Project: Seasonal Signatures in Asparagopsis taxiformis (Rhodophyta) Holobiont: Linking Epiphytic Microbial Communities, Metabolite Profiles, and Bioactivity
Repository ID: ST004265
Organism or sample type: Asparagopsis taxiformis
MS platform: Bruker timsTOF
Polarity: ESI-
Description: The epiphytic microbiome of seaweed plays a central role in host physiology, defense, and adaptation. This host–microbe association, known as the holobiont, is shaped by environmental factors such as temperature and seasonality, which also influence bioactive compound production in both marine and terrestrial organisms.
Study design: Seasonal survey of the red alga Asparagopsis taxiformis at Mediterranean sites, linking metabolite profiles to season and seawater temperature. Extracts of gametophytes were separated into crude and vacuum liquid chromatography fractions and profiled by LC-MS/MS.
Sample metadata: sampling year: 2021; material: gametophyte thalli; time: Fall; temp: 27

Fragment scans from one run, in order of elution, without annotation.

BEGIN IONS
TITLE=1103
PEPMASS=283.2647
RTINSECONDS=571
282.2523 25
283.2639 100
END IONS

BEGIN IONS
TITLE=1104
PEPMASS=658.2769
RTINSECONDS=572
126.9056 100
END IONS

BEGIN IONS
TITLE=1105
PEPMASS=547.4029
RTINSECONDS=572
172.8433 15
213.1865 93
218.8309 29
227.2032 55
228.2057 17
319.1969 44
334.2015 17
547.4041 100
END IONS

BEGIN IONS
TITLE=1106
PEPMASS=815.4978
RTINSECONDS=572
255.2313 35
815.5012 100
END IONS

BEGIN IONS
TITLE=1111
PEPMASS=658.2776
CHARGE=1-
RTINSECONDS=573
126.9060 64
284.2578 100
END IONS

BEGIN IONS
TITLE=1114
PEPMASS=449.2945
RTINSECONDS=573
363.1842 100
364.1841 54
433.2632 94
434.2663 73
END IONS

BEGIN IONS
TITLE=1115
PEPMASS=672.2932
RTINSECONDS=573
172.9097 34
284.2563 100
448.2370 52
END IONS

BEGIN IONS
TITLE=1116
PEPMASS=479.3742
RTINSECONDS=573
435.2935 100
END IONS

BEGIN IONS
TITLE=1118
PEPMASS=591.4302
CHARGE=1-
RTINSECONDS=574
241.2197 26
257.2100 17
331.2000 11
349.2047 24
424.7948 7
569.7902 7
591.4290 100
END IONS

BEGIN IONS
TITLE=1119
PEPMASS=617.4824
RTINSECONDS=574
363.1845 60
364.1928 16
531.3721 68
532.3712 33
533.3688 13
601.4498 100
602.3912 14
602.4539 41
617.4781 49
END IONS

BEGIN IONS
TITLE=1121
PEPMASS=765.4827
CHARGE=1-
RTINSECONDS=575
765.4828 100
END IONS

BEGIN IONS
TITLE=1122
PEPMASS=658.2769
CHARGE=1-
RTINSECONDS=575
284.2641 100
END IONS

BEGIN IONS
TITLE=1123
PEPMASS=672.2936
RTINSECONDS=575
282.2808 53
284.2547 100
END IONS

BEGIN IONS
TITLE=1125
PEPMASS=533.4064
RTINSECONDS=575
473.3847 100
474.3854 35
475.3885 7
END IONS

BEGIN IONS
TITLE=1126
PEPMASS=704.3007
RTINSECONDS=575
642.5724 100
642.5980 27
643.5829 22
END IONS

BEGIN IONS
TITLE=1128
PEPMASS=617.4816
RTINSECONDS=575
363.1871 100
364.1833 18
365.1813 37
531.3707 97
532.3685 55
601.4523 93
602.4479 37
603.4294 20
603.4539 21
617.4821 24
END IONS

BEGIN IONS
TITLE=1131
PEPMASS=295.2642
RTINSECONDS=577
249.1514 12
295.2657 100
END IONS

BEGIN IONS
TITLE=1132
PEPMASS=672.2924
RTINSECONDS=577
118.9124 41
126.9054 39
284.2588 100
285.2666 47
468.2534 56
END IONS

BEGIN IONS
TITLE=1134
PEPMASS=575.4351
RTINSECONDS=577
241.2172 30
321.1711 13
333.2115 100
334.2150 19
335.2187 14
575.4312 94
END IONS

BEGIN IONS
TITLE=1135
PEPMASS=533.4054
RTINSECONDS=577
126.9047 13
155.0728 4
213.1852 7
473.3846 100
474.3895 32
END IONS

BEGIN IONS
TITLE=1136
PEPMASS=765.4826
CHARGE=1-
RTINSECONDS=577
225.0074 1
765.4821 100
END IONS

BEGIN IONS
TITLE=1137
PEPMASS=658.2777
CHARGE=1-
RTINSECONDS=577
243.2036 100
END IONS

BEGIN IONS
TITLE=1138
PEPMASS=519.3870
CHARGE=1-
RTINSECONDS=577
473.3858 100
474.3858 43
475.3815 15
END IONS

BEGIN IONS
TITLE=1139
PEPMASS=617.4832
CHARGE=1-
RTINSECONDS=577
363.1837 100
364.1889 15
531.3725 63
532.3732 46
601.4503 77
602.4490 41
603.4550 16
617.4829 37
END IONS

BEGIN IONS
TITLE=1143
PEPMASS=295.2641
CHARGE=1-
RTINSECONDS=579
295.2637 100
END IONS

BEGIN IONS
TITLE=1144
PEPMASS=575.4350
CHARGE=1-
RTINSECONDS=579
239.2013 11
240.2038 9
241.2182 49
242.2216 12
314.3718 6
321.1764 12
333.2106 41
334.2077 7
334.2183 11
509.2594 10
510.2701 7
520.3560 7
545.6434 6
573.4113 6
575.4343 100
END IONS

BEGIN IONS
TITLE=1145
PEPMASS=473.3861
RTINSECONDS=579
473.3871 100
END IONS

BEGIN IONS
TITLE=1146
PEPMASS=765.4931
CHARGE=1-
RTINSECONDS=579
765.4825 100
END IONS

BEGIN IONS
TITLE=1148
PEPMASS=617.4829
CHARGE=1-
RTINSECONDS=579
363.1846 100
364.1853 16
531.3713 100
532.3781 20
601.4487 71
602.4524 23
603.4526 14
END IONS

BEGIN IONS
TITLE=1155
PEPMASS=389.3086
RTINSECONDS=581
329.2909 100
END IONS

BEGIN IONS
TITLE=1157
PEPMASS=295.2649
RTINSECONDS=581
295.2622 100
END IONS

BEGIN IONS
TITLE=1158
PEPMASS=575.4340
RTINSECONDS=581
239.2029 35
241.2190 60
333.2100 100
334.2134 31
366.1762 17
575.4385 97
END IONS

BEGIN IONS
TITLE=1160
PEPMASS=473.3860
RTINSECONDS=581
367.2171 19
473.3835 100
END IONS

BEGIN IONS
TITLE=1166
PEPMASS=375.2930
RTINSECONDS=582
329.2866 100
END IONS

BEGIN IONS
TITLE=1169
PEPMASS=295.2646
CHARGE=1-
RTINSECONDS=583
290.4381 3
295.2646 100
END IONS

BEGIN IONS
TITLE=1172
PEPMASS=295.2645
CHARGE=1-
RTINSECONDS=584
295.2641 100
END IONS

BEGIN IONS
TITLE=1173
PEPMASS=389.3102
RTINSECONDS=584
329.2911 100
END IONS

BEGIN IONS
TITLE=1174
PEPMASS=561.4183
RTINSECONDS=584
227.2024 83
241.2161 98
242.2181 25
333.2128 25
561.4172 100
END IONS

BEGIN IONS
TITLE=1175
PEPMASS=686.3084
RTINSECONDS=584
312.2915 32
313.2989 24
496.2841 23
641.5731 100
642.5816 48
END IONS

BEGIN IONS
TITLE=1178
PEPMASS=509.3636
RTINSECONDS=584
126.9072 80
363.1815 100
END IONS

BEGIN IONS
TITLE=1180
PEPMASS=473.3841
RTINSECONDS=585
473.3828 100
473.4242 14
END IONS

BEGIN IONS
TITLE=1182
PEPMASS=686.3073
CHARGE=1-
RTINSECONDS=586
126.9046 27
312.2906 43
641.5434 24
641.5726 100
642.5793 20
END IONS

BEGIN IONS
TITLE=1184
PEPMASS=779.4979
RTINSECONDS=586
779.4601 6
779.4969 100
END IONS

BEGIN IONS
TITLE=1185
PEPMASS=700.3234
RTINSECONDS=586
265.0087 10
312.2929 100
313.2941 25
456.2653 10
476.2802 25
496.2773 13
497.2816 14
516.2863 15
641.5758 92
642.5691 12
668.1651 10
END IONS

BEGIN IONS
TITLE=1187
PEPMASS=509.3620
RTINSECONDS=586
428.2850 100
END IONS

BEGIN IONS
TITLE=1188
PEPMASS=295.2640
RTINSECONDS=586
295.2639 100
END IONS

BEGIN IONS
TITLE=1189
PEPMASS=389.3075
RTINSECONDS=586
329.2874 100
END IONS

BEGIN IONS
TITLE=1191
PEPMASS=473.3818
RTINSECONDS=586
457.3543 18
473.3849 100
END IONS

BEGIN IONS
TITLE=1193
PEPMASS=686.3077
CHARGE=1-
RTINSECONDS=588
312.2816 22
312.2925 58
313.2978 24
391.0185 12
476.2780 24
516.2847 20
641.5728 100
642.5767 20
END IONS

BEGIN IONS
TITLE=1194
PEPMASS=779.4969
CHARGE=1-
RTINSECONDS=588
779.4370 5
779.4952 100
END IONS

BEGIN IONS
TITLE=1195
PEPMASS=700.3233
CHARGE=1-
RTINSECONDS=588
264.9936 7
305.0034 8
312.2482 5
312.2899 100
313.2921 25
456.2667 8
476.2709 10
477.2812 10
496.2788 11
516.2937 9
641.5747 47
642.5775 14
END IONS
